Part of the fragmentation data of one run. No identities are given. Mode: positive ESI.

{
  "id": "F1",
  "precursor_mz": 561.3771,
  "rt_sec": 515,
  "ions": [[561.3688, 1000], [237.1081, 383], [151.1003, 111], [209.1222, 82], [125.0576, 76], [192.0997, 72], [449.2440, 72], [205.1709, 71], [516.1434, 70], [223.0565, 69], [204.0849, 69], [265.1367, 69], [172.0976, 68], [173.0786, 66], [447.3471, 66], [182.1152, 64], [164.9845, 63], [238.1175, 63], [263.1263, 63], [141.0708, 59], [252.0645, 59], [268.1462, 58], [222.1450, 57], [213.1501, 54], [488.2800, 51], [559.4559, 51], [540.5428, 49], [277.1124, 48]]
}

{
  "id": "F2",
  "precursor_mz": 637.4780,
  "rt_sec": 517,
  "ions": [[269.1506, 1000], [465.3265, 607], [223.1426, 525], [177.0535, 521], [381.2785, 511], [353.2087, 505], [335.1926, 302], [335.2722, 285], [525.3563, 239], [423.2875, 236], [553.4204, 229], [577.4478, 214], [466.3305, 209], [145.0300, 179], [578.4543, 175], [307.2018, 168], [173.0763, 163], [311.1582, 145], [554.4365, 143], [251.1411, 138], [312.1631, 137], [108.0963, 133], [137.1320, 132], [329.1769, 117], [441.2910, 108], [382.2466, 105], [159.1192, 97], [179.0581, 95]]
}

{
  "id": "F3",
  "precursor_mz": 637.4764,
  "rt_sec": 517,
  "ions": [[381.2732, 1000], [269.1508, 947], [353.2058, 735], [423.2823, 676], [441.2917, 587], [177.0544, 541], [205.1326, 521], [577.4618, 513], [223.1449, 503], [465.3295, 496], [363.2602, 406], [382.2759, 384], [637.4669, 368], [553.4246, 366], [145.0706, 255], [251.1385, 255], [311.1579, 250], [554.4237, 247], [442.3150, 231], [335.2051, 184], [252.1135, 159], [329.1716, 159], [382.3235, 156], [493.3955, 151], [335.2646, 143], [311.2065, 141], [526.3619, 139], [125.1285, 138]]
}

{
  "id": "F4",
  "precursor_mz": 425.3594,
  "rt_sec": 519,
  "ions": [[425.3610, 1000], [175.1084, 55], [109.1030, 47], [165.1650, 43], [149.0946, 29], [174.0969, 29], [189.1364, 28], [201.1651, 26], [160.0892, 26], [177.0881, 25], [275.2656, 25], [276.2840, 24], [151.1107, 23], [351.2259, 23], [147.1150, 22], [142.0754, 22], [318.0333, 22], [354.2987, 21], [139.1131, 21], [229.1971, 21], [380.3427, 21], [393.3648, 21], [202.1638, 21], [95.0835, 20], [123.1222, 20], [161.1321, 20], [177.0625, 20], [186.1449, 20]]
}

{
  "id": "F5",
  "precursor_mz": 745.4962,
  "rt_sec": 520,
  "ions": [[745.5005, 1000], [184.0710, 568], [550.5253, 428], [685.4695, 323], [603.5287, 293], [663.4871, 257], [625.4498, 231], [95.0883, 202], [315.1949, 192], [117.0936, 185], [551.5275, 182], [304.1636, 175], [362.0146, 163], [374.2958, 163], [563.3829, 163], [686.4800, 156], [743.5529, 151], [379.2154, 150], [240.0931, 149], [244.2279, 147], [601.5166, 146], [292.1199, 144], [564.3883, 143], [334.1897, 141], [223.1309, 139], [395.2191, 137], [664.0889, 137], [184.0943, 136]]
}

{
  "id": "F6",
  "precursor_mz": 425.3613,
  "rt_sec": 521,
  "ions": [[425.3610, 1000], [135.0471, 84], [135.0797, 81], [219.1706, 78], [150.1063, 75], [189.1236, 69], [291.1423, 66], [173.0832, 65], [258.1272, 65], [135.1210, 61], [159.1194, 58], [281.2281, 53], [219.1322, 52], [177.1649, 48], [405.3686, 42], [203.1736, 37], [334.2914, 37], [398.3558, 37], [409.3437, 34], [359.2083, 33], [209.1238, 32], [355.2823, 31]]
}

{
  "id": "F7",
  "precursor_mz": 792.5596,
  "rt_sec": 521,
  "ions": [[792.5634, 1000], [142.1425, 21], [159.1184, 20], [362.1638, 20], [560.9752, 17], [532.2628, 16], [790.5067, 15], [326.2687, 15], [184.0744, 15], [359.2398, 15], [115.0390, 14], [293.2629, 14], [309.2303, 13], [242.2813, 13], [288.1822, 13], [757.6058, 13], [205.1302, 13], [279.2142, 13], [325.1163, 13], [289.1244, 12], [453.3346, 12], [330.1756, 12], [516.3054, 12], [776.6387, 12], [748.5020, 12], [246.2175, 11], [125.0004, 11], [605.5465, 11]]
}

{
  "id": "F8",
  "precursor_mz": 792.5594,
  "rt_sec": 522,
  "ions": [[792.5567, 1000], [184.0729, 132], [95.0851, 33], [201.1653, 32], [513.3748, 29], [352.1696, 29], [157.1161, 28], [385.0969, 28], [376.1165, 26], [480.1663, 26], [227.0991, 25], [135.1088, 24], [737.4509, 24], [500.1817, 23], [175.1504, 23], [216.0834, 22], [663.3926, 22], [185.0839, 22], [642.4279, 22], [455.6933, 21], [291.2209, 21], [479.1714, 21], [790.5416, 21], [282.2193, 20], [511.3481, 20], [613.4686, 20], [788.5878, 20], [485.2327, 19]]
}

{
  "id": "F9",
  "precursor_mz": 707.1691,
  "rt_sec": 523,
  "ions": [[707.1750, 1000], [355.0735, 212], [257.2266, 196], [356.0725, 189], [167.1111, 175], [563.5066, 169], [592.3419, 168], [282.0505, 161], [705.4548, 161], [564.5008, 155], [132.1019, 145], [268.9981, 142], [357.0682, 131], [119.0507, 128], [538.2635, 127], [184.0749, 125], [361.0254, 124], [614.5131, 123], [149.0956, 120], [705.5121, 120], [139.0786, 117], [201.1660, 117], [298.1656, 116], [645.5475, 114], [397.2122, 113], [419.2430, 113], [363.3073, 111], [418.2448, 111]]
}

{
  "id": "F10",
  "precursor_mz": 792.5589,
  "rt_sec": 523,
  "ions": [[792.5530, 1000], [184.0767, 347], [531.3624, 198], [622.4158, 141], [610.4317, 122], [185.0370, 121], [622.4515, 116], [622.0316, 114], [535.4128, 111], [340.1116, 109], [388.0868, 109], [125.0948, 104], [435.1540, 101], [187.1570, 97], [295.1312, 94], [716.2911, 93], [316.1444, 92], [377.1731, 91], [453.3204, 89], [334.2443, 88], [374.1950, 88], [789.5182, 88], [262.2476, 87], [149.1324, 86], [789.4740, 86], [627.4539, 83], [490.3370, 82], [177.0624, 79]]
}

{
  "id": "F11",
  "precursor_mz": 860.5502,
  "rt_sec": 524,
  "ions": [[860.5519, 1000], [378.1942, 198], [741.5190, 92], [801.5406, 89], [386.2128, 81], [377.1624, 79], [360.1771, 75], [397.1478, 75], [549.3945, 73], [564.4818, 72], [239.2425, 68], [358.1986, 68], [336.2213, 67], [800.5325, 64], [191.1784, 62], [491.3436, 61], [429.2562, 60], [342.1723, 59], [798.5131, 57], [245.2348, 57], [325.1292, 55], [371.2174, 55], [601.5367, 55], [180.9678, 55], [318.2538, 55], [740.5112, 53], [175.1475, 52], [474.1251, 51]]
}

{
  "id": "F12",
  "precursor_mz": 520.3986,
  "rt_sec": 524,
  "ions": [[250.1442, 1000], [520.3992, 297], [191.1067, 242], [278.1380, 170], [408.2723, 170], [296.1480, 141], [251.1442, 130], [232.1357, 101], [149.0945, 92], [190.1237, 76], [409.2704, 61], [297.1534, 59], [362.2745, 55], [208.1336, 47], [209.1284, 44]]
}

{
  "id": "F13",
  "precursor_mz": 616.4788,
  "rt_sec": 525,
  "ions": [[345.2159, 1000], [616.4840, 776], [109.1008, 472], [539.9991, 452], [275.1015, 436], [373.2042, 432], [149.0403, 380], [286.1732, 376], [588.4681, 360], [346.2114, 340], [115.0757, 336], [402.1355, 336], [489.3698, 336], [293.0776, 332], [478.2757, 332], [168.1134, 328], [558.4162, 320], [175.1500, 316], [193.0426, 312], [364.3827, 312], [191.0403, 304], [596.4753, 304], [123.0794, 296], [332.1903, 296], [393.9585, 296], [177.1125, 288], [217.1778, 288], [273.1728, 288]]
}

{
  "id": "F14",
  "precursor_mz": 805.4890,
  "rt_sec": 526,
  "ions": [[415.1770, 1000], [527.3003, 951], [471.2357, 827], [416.1765, 302], [163.1129, 277], [528.3037, 233], [563.2298, 216], [472.2419, 201], [731.4044, 171], [675.3495, 145], [149.0580, 125], [619.2885, 125], [581.2315, 114], [564.2299, 112], [676.3486, 86], [267.1241, 81], [107.0477, 78], [473.2353, 77], [184.0719, 70], [620.2870, 68], [529.3116, 51], [732.4091, 50], [417.1870, 47], [733.4248, 44], [323.1879, 43], [150.0596, 42]]
}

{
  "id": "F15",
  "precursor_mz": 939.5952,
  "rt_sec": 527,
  "ions": [[939.5924, 1000], [471.2375, 30], [527.2990, 26], [472.2383, 21], [528.2997, 21], [416.1755, 20], [581.2424, 15], [415.1780, 14], [732.4164, 14], [582.2382, 12], [677.3619, 12], [639.4303, 11], [219.1811, 10], [750.4191, 10], [529.3148, 9], [638.2921, 8], [637.2954, 8], [473.2372, 8], [937.5693, 8], [661.3983, 8], [220.1817, 7], [619.2819, 7], [585.3594, 7], [584.3676, 6], [459.2403, 6], [620.2816, 6], [530.3115, 6], [937.6761, 6]]
}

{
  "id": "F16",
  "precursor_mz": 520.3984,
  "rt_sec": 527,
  "ions": [[250.1435, 1000], [191.1059, 237], [520.3998, 188], [278.1385, 167], [296.1493, 163], [232.1340, 159], [251.1473, 131], [190.1231, 121], [408.2739, 120], [149.0953, 110], [208.1329, 72], [209.1185, 70], [409.2781, 60], [192.1111, 55]]
}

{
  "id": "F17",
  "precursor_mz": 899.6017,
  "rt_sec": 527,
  "ions": [[219.1754, 1000], [899.6022, 665], [625.2642, 171], [220.1769, 146], [538.2537, 82], [565.2529, 82], [607.2569, 68]]
}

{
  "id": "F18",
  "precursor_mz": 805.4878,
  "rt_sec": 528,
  "ions": [[415.1791, 1000], [527.3032, 978], [528.3004, 483], [471.2470, 366], [163.1093, 361], [184.0719, 341], [416.1787, 311], [472.2383, 217], [107.0513, 201], [529.3076, 171], [244.1325, 161], [269.0831, 159], [675.3530, 159], [802.5611, 155], [563.2268, 153], [731.4294, 153], [360.2459, 141], [364.1885, 135], [747.4984, 131], [565.2498, 130], [190.1077, 128], [365.1878, 124], [355.0646, 122], [339.2799, 119], [495.2906, 119], [162.8967, 116], [267.1195, 115], [349.1374, 112]]
}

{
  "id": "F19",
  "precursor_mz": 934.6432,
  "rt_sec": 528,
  "ions": [[471.2389, 1000], [527.2971, 803], [415.1758, 374], [581.2389, 333], [528.2949, 294], [637.2966, 254], [472.2363, 235], [693.3628, 219], [638.3047, 194], [675.3508, 193], [619.2899, 166], [219.1725, 164], [564.2257, 164], [731.4202, 163], [676.3358, 140], [583.3582, 129], [750.4478, 112], [220.1793, 101], [532.2615, 96], [931.5896, 93], [529.3204, 91], [749.4270, 89], [563.2333, 87], [582.2286, 87], [584.3482, 86], [639.4626, 86], [417.1881, 85], [806.4949, 77]]
}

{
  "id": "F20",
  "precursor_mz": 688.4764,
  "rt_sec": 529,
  "ions": [[688.4796, 1000], [628.4532, 261], [308.1483, 196], [516.3288, 121], [251.0886, 108], [629.4590, 104], [686.4592, 95], [577.3522, 77], [290.1388, 65], [576.3546, 62], [517.3380, 62], [216.1395, 51], [630.4683, 43], [217.1356, 41], [404.2012, 39], [433.2585, 38], [309.1472, 36], [626.4426, 36], [306.1361, 35], [572.3906, 35], [262.1415, 32], [272.1202, 32], [249.1051, 32], [405.2212, 29], [571.3895, 28], [579.3115, 26], [263.1463, 25], [631.4380, 25]]
}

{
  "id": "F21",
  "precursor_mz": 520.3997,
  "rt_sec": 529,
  "ions": [[250.1404, 1000], [296.1457, 323], [191.1076, 193], [278.1427, 190], [190.1221, 183], [208.1318, 173], [149.0986, 163], [251.1391, 141], [163.1444, 121], [232.1369, 120], [408.2624, 95], [191.1329, 85], [201.0960, 76], [251.1684, 76], [271.1841, 74], [163.1137, 73], [297.1528, 71], [451.8436, 69], [409.2687, 68], [252.1529, 67], [123.1154, 66], [336.2345, 64], [164.0718, 61], [213.1608, 61], [452.3437, 60], [253.1605, 55], [233.1544, 54], [518.3682, 51]]
}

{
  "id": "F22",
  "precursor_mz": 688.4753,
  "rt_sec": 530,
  "ions": [[688.4760, 1000], [628.4539, 180], [308.1502, 166], [516.3334, 96], [686.4641, 92], [576.3543, 80], [251.0890, 80], [404.1971, 64], [629.4480, 50], [305.1699, 49], [290.1364, 45], [244.1357, 38], [216.1439, 26], [262.1411, 25], [306.1764, 23], [517.3347, 23], [265.1920, 21], [630.4576, 21], [285.0884, 20], [577.3569, 19], [253.1060, 19], [272.1294, 19], [288.1225, 19], [632.4295, 18], [281.1595, 18], [433.2691, 16], [259.1396, 16], [218.1498, 16]]
}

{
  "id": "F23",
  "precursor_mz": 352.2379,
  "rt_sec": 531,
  "ions": [[282.1576, 1000], [352.2380, 444], [283.1604, 284], [212.0821, 153], [252.1185, 85], [294.1591, 70], [227.1518, 51], [326.2370, 48], [266.1446, 42]]
}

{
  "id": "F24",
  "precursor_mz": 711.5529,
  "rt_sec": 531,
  "ions": [[308.1493, 1000], [290.1371, 472], [210.0729, 358], [530.4865, 235], [280.1496, 222], [364.2081, 209], [234.1483, 198], [259.2107, 191], [368.2067, 182], [288.1200, 159], [244.1460, 153], [277.2689, 152], [119.0839, 151], [517.3090, 151], [340.2247, 147], [310.1735, 143], [276.2608, 141], [616.4924, 141], [374.2718, 136], [272.1209, 135], [418.2609, 135], [117.0903, 133], [282.2813, 133], [309.1468, 130], [580.4379, 130], [708.5350, 124], [281.0884, 118], [673.5459, 117]]
}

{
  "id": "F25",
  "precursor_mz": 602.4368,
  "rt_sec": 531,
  "ions": [[602.4396, 1000], [490.3185, 451], [378.1928, 175], [488.2964, 166], [600.4233, 161], [376.1750, 113], [491.3174, 111], [492.3383, 43], [434.3822, 39], [489.3047, 39], [414.2298, 36], [288.1289, 35], [444.3061, 34], [161.1338, 33], [125.0825, 33], [109.0972, 30], [317.1705, 28], [209.1610, 27], [193.1149, 26], [329.2151, 26], [195.1012, 26], [207.0652, 26], [191.0695, 25], [249.1854, 25], [493.2649, 25], [490.2415, 24], [291.2023, 24], [111.0432, 24]]
}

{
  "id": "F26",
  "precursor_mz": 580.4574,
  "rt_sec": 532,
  "ions": [[264.1225, 1000], [192.1385, 753], [220.1001, 329], [218.1185, 240], [190.1231, 234], [262.1096, 223], [236.1274, 220], [163.1124, 182], [265.1287, 179], [168.1013, 123], [150.0937, 118], [263.1123, 90], [254.1365, 85], [225.0740, 81], [238.1496, 80], [193.0863, 77], [280.1223, 77], [234.1137, 65], [221.0863, 65], [235.1215, 63], [206.1178, 58], [147.1153, 53], [179.1211, 49], [237.1354, 47], [164.1186, 46], [169.1043, 45], [188.0737, 45], [107.0509, 45]]
}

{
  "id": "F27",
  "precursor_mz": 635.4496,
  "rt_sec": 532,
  "ions": [[635.4511, 1000], [633.4324, 717], [523.3276, 279], [505.3223, 86], [524.3298, 80], [207.0342, 72], [452.3616, 70], [521.3073, 68], [522.3265, 66], [200.1025, 64], [521.2106, 63], [480.3367, 62], [203.1745, 60], [170.0537, 59], [196.1184, 58], [379.3410, 55], [371.3748, 55], [567.4779, 54], [284.0522, 51], [297.1948, 51], [606.6708, 51], [324.1513, 49], [633.1631, 47], [315.3136, 47], [363.2198, 47], [617.4310, 46], [336.1924, 45], [618.5146, 44]]
}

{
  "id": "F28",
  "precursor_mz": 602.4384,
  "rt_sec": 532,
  "ions": [[602.4369, 1000], [600.4238, 293], [490.3128, 245], [488.3025, 120], [491.3173, 109], [379.2041, 89], [378.1830, 68], [489.2972, 43], [376.1774, 40], [416.2515, 34], [197.0045, 33], [347.2242, 26], [175.0795, 25], [490.3772, 23], [434.2497, 22], [205.1943, 22], [184.0126, 21], [479.3541, 21], [348.2279, 20], [366.2503, 20], [247.1904, 19], [193.1464, 18], [444.3166, 18], [115.1120, 18], [161.0560, 18], [332.1837, 18], [193.1018, 18], [455.9764, 18]]
}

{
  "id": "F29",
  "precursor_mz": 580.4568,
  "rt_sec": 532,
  "ions": [[264.1238, 1000], [192.1398, 361], [190.1216, 347], [265.1259, 272], [262.1070, 269], [218.1167, 210], [163.1124, 171], [220.0952, 164], [165.1269, 153], [246.1171, 124], [236.1275, 104], [150.0936, 84], [107.0509, 84], [219.1201, 66], [216.0966, 58], [266.1318, 55], [191.1121, 52], [218.1490, 51], [168.1010, 48], [236.1728, 41]]
}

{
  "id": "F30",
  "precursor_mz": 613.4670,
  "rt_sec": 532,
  "ions": [[241.0735, 1000], [221.0413, 918], [169.0483, 771], [195.0647, 602], [239.0515, 535], [149.0608, 348], [211.0663, 335], [151.0732, 322], [611.9128, 302], [169.0824, 298], [192.0686, 265], [223.0587, 249], [235.0987, 233], [224.0617, 203], [611.4270, 194], [197.0849, 187], [222.0483, 182], [177.0518, 157], [141.0557, 146], [193.0588, 144], [179.0345, 141], [194.0546, 140], [284.1235, 137], [350.1969, 135], [165.0470, 132], [238.1911, 129], [359.0899, 125], [170.0534, 119]]
}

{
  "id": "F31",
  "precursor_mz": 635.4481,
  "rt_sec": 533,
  "ions": [[635.4479, 1000], [633.4384, 982], [521.3011, 268], [523.3265, 222], [522.3242, 137], [409.1839, 111], [633.3675, 104], [234.1417, 89], [299.1657, 87], [147.0433, 86], [238.1253, 82], [335.1950, 79], [199.7824, 72], [282.2788, 72], [237.1104, 68], [632.5305, 68], [132.0654, 67], [188.1411, 65], [221.0973, 65], [149.1317, 64], [262.1037, 64], [313.6800, 64], [632.4138, 63], [292.1597, 61], [577.4874, 61], [251.0650, 60], [632.4575, 60], [182.1252, 58]]
}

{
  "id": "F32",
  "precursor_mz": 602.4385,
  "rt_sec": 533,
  "ions": [[602.4365, 1000], [490.3105, 292], [600.4210, 247], [488.2975, 114], [491.3204, 103], [378.1845, 79], [489.2884, 61], [376.1771, 35], [370.2281, 23], [434.2553, 22], [305.1724, 19], [121.1033, 19], [163.1083, 18], [492.3338, 18], [444.3055, 17], [340.1022, 16], [187.1023, 16], [363.2662, 16], [545.3670, 16], [416.2133, 15], [209.1181, 15], [179.0309, 14], [381.1432, 14], [358.1646, 13], [109.0611, 13], [283.2056, 13], [382.2758, 13], [394.9749, 13]]
}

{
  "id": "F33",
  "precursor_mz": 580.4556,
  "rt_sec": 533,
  "ions": [[264.1219, 1000], [190.1220, 321], [163.1096, 319], [236.1290, 297], [192.1345, 268], [220.0975, 249], [262.1089, 198], [265.1261, 187], [107.0492, 147], [218.1121, 131], [193.1430, 130], [162.1257, 129], [263.1125, 128], [150.0924, 126], [193.0833, 108], [190.0842, 83], [165.1256, 75], [164.1188, 72], [191.1042, 61], [216.1074, 60], [168.1030, 52], [246.1131, 52], [98.0592, 51], [233.1664, 51], [237.1279, 51], [192.1742, 50], [126.0279, 50], [235.1320, 49]]
}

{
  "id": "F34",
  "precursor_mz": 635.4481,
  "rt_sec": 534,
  "ions": [[635.4457, 1000], [633.4271, 516], [523.3279, 237], [218.1542, 205], [521.3109, 199], [95.0760, 165], [281.2459, 147], [237.1942, 144], [392.1720, 138], [181.0806, 133], [336.1772, 126], [229.1562, 124], [147.0438, 111], [355.2015, 111], [243.0785, 109], [525.3089, 108], [280.1214, 105], [220.1779, 103], [495.4021, 103], [419.3572, 97], [533.4083, 96], [289.1434, 91], [185.1355, 90], [523.2490, 90], [632.4992, 90], [523.2842, 85], [193.0681, 81], [337.2750, 79]]
}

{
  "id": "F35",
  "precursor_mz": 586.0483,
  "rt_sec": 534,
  "ions": [[558.0129, 1000], [586.0479, 573], [237.0815, 310], [248.1583, 261], [112.1208, 257], [225.0830, 257], [209.0743, 217], [164.0850, 200], [476.2670, 196], [112.0666, 194], [219.1328, 187], [530.4439, 186], [205.0838, 179], [480.3599, 173], [251.0827, 172], [583.2617, 172], [196.0775, 166], [282.1385, 161], [163.0729, 151], [213.0767, 149], [415.3311, 149], [176.9860, 147], [223.0939, 147], [252.0929, 144], [477.0025, 144], [308.9443, 142], [179.0631, 135], [195.0621, 128]]
}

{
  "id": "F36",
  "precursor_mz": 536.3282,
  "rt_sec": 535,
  "ions": [[365.1667, 1000], [309.1069, 489], [253.0408, 400], [497.2799, 194], [367.1746, 123], [177.1232, 118], [383.1694, 109], [403.2251, 109], [366.1686, 102], [161.1330, 96], [441.2015, 90], [349.2266, 85], [255.0530, 84], [327.1096, 83], [406.1998, 81], [152.0635, 78], [310.1072, 78], [519.4006, 78], [223.0367, 73], [119.0823, 72], [534.4134, 72], [366.2030, 71], [520.5123, 71], [289.8108, 68], [534.3080, 68], [421.2219, 66], [462.5278, 66], [307.1098, 65]]
}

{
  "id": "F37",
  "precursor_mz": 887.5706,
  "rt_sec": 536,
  "ions": [[591.2605, 1000], [592.2603, 450], [609.2744, 426], [531.2433, 231], [607.2543, 224], [550.2572, 182], [549.2516, 158], [608.2462, 152], [869.5693, 138], [887.5619, 116], [593.2717, 98], [870.5604, 88], [610.2339, 78], [533.2419, 77], [559.2294, 75], [610.2840, 75], [171.1153, 69], [591.1755, 61], [503.2318, 60], [536.2320, 55], [414.1928, 52], [513.2300, 52], [611.2573, 51], [132.0976, 50], [516.2507, 50], [515.2356, 48], [279.2334, 48], [478.2448, 48]]
}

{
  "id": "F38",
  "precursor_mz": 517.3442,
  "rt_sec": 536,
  "ions": [[363.1737, 1000], [307.1079, 791], [251.0472, 751], [364.1740, 461], [387.2570, 249], [515.3502, 232], [475.3048, 172], [252.0551, 152], [514.4259, 149], [308.1140, 145], [229.1946, 143], [419.2398, 137], [187.1510, 136], [309.1091, 130], [470.3226, 128], [235.1376, 125], [209.1202, 121], [222.1530, 110], [251.0119, 104], [368.9967, 103], [306.7715, 100], [459.4262, 100], [349.1538, 97], [515.3157, 95], [363.1259, 92], [229.1591, 87], [360.3398, 86], [235.1003, 84]]
}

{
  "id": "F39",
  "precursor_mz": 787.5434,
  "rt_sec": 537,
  "ions": [[184.0714, 1000], [787.5428, 845], [727.5366, 161], [273.2264, 138], [161.1411, 105], [615.4014, 97], [608.5361, 94], [290.2036, 89], [155.1842, 88], [272.1637, 86], [275.1672, 86], [311.1245, 85], [375.2375, 85], [705.5324, 85], [258.1815, 83], [280.2612, 83], [347.1822, 82], [588.4943, 79], [309.1035, 78], [785.5292, 76], [521.1053, 75], [233.2242, 75], [267.2319, 75], [437.3275, 74], [624.4761, 73], [512.1661, 72], [175.0523, 69], [306.2375, 68]]
}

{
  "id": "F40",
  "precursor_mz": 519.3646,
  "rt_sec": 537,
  "ions": [[519.3687, 1000], [363.1691, 428], [410.2563, 180], [209.1348, 178], [212.1054, 178], [307.1006, 158], [219.1100, 156], [516.5204, 156], [307.1344, 154], [250.1418, 149], [327.9979, 138], [309.0765, 131], [251.0454, 123], [352.1870, 123], [138.0531, 122], [365.1665, 118], [308.2618, 116], [517.3718, 116], [408.2445, 105], [419.2297, 105], [348.2555, 91], [516.4709, 80], [408.2791, 73], [517.3407, 67], [407.1517, 64], [251.2203, 56]]
}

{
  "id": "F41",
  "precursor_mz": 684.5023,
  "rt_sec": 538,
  "ions": [[519.3633, 1000], [382.2241, 567], [520.3654, 346], [624.4791, 184], [210.0790, 166], [211.0780, 145], [340.2183, 136], [289.1186, 131], [319.1997, 130], [291.1788, 129], [228.0887, 127], [131.1118, 126], [285.1025, 123], [244.1350, 122], [335.2173, 121], [407.2444, 117], [164.0789, 113], [227.1288, 112], [175.0975, 109], [641.4610, 107], [254.1328, 103], [239.2158, 102], [340.1966, 99], [664.5341, 99], [248.1360, 98], [270.0998, 98], [282.0675, 98], [291.1483, 98]]
}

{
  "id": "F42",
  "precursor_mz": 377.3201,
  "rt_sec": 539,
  "ions": [[251.1780, 1000], [252.1900, 859], [209.1332, 765], [197.1321, 621], [253.1922, 621], [225.1625, 563], [237.1654, 554], [109.1021, 512], [211.1493, 450], [199.1539, 353], [107.0848, 349], [195.1184, 340], [171.1163, 330], [183.1189, 330], [181.0995, 287], [145.0998, 279], [155.0795, 277], [157.1006, 266], [131.0872, 260], [169.0988, 224], [185.1362, 192], [223.1438, 186], [196.1252, 182], [172.1203, 178], [241.2046, 163], [157.1195, 161], [180.0573, 159], [238.1725, 159]]
}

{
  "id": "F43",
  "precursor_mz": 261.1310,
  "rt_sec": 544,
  "ions": [[148.0844, 1000], [127.0899, 988], [245.1158, 790], [212.0707, 779], [133.0588, 767], [259.0587, 616], [259.1687, 395]]
}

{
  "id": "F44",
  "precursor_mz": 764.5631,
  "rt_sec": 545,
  "ions": [[764.5635, 1000], [705.5757, 39], [491.3444, 36], [763.0134, 34], [520.5038, 30], [756.4359, 30], [280.0816, 26], [473.3329, 25], [761.4998, 25], [762.5496, 25], [345.2226, 25], [417.2826, 25], [705.5297, 25], [706.5379, 25], [438.3656, 24], [566.2510, 24], [551.5847, 24], [187.1465, 23], [295.2296, 23], [298.1555, 23], [408.2821, 23], [435.3367, 23], [181.0869, 23], [277.1522, 23], [214.1602, 22], [389.2521, 22], [409.3466, 22], [301.1326, 21]]
}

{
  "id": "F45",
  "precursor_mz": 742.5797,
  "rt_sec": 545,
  "ions": [[276.2680, 1000], [281.0517, 309], [299.0609, 300], [415.0321, 251], [277.2720, 242], [382.3301, 235], [239.0910, 233], [286.2713, 202], [221.0829, 196], [262.2534, 194], [359.0291, 192], [544.5012, 188], [300.0580, 177], [167.0521, 152], [225.0409, 151], [341.0215, 150], [259.2446, 136], [355.0656, 135], [149.0444, 130], [294.2754, 129], [562.5157, 120], [282.0485, 115], [147.0653, 111], [247.2404, 103], [344.9766, 90], [207.0320, 89], [417.0323, 87], [429.0909, 84]]
}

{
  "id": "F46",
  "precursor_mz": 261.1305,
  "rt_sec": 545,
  "ions": [[261.1315, 1000], [184.0995, 131], [159.0582, 97], [191.1608, 84], [179.1179, 62], [259.1918, 62]]
}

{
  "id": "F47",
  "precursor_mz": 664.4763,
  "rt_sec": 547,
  "ions": [[664.4739, 1000], [552.3559, 656], [440.2376, 329], [492.3376, 327], [510.3491, 270], [380.2148, 249], [372.2645, 197], [661.5036, 167], [316.1928, 165], [662.4548, 142], [127.0378, 129], [174.0919, 129], [407.4105, 125], [239.1005, 124], [524.4789, 123], [195.9575, 122], [662.5037, 122], [262.2556, 120], [279.1579, 120], [232.1447, 117], [494.3604, 117], [407.3626, 116], [303.1230, 114], [553.3517, 113], [122.1044, 111], [335.2112, 111], [261.1352, 109], [147.1154, 106]]
}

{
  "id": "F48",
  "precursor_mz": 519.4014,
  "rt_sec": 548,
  "ions": [[519.4036, 1000], [123.1100, 217], [250.1472, 203], [275.0972, 192], [225.0431, 178], [462.2874, 170], [407.2674, 155], [354.2050, 145], [199.1350, 141], [338.2815, 141], [226.0391, 137], [363.1848, 110], [488.4465, 106], [516.3514, 106], [517.4879, 106], [237.9664, 104], [289.2833, 80], [281.1818, 55]]
}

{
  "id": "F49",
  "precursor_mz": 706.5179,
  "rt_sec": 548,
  "ions": [[706.5190, 1000], [704.4730, 640], [594.3953, 510], [326.1645, 392], [262.1509, 324], [174.0909, 297], [550.3890, 280], [704.9401, 271], [595.4118, 265], [431.1753, 246], [260.1249, 209], [107.0881, 202], [314.2047, 196], [227.1189, 192], [193.1190, 190], [148.0623, 189], [430.2975, 189], [213.1167, 175], [704.9886, 175], [446.2478, 173], [135.1217, 170], [364.2866, 168], [541.2914, 168], [368.2892, 164], [388.1902, 164], [373.2553, 160], [401.2400, 156], [420.3099, 151]]
}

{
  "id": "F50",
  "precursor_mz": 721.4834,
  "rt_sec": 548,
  "ions": [[721.4817, 1000], [719.4838, 947], [547.3245, 266], [267.0941, 259], [286.1083, 225], [662.4609, 212], [661.4567, 197], [229.1418, 177], [719.5661, 158], [219.0994, 155], [313.2694, 145], [203.0720, 144], [343.1832, 142], [718.6308, 137], [283.0801, 130], [281.1715, 128], [622.0299, 124], [438.2109, 122], [439.2155, 117], [203.1049, 115], [308.1581, 115], [609.3523, 115], [719.4203, 115], [424.3722, 114], [213.0846, 110], [186.0935, 108], [578.5054, 108], [277.1462, 107]]
}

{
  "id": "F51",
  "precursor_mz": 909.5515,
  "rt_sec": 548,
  "ions": [[631.2556, 1000], [907.5764, 534], [537.2388, 459], [905.5969, 433], [632.2623, 406], [909.5428, 355], [365.1663, 333], [587.2556, 302], [582.2110, 246], [555.2385, 230], [351.1482, 225], [625.2576, 215], [588.2634, 213], [805.6045, 210], [906.5843, 206], [540.2527, 203], [521.2593, 198], [191.0705, 192], [633.4563, 182], [623.3123, 170], [633.2659, 170], [330.1793, 168], [556.2569, 165], [626.2639, 165], [616.2425, 163], [694.4340, 161], [631.1332, 156], [387.2252, 151]]
}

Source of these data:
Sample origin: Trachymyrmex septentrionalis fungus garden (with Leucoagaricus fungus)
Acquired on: maXis
Sample: health: healthy; setting: Florida (colony collection site); method: UPLC C18 reversed phase, maXis Q-TOF, ESI positive; extract: dichloromethane-methanol 2:1; material: fungus garden; latitude and longitude as deposited: 30.34 N, 84.25 W
Dataset: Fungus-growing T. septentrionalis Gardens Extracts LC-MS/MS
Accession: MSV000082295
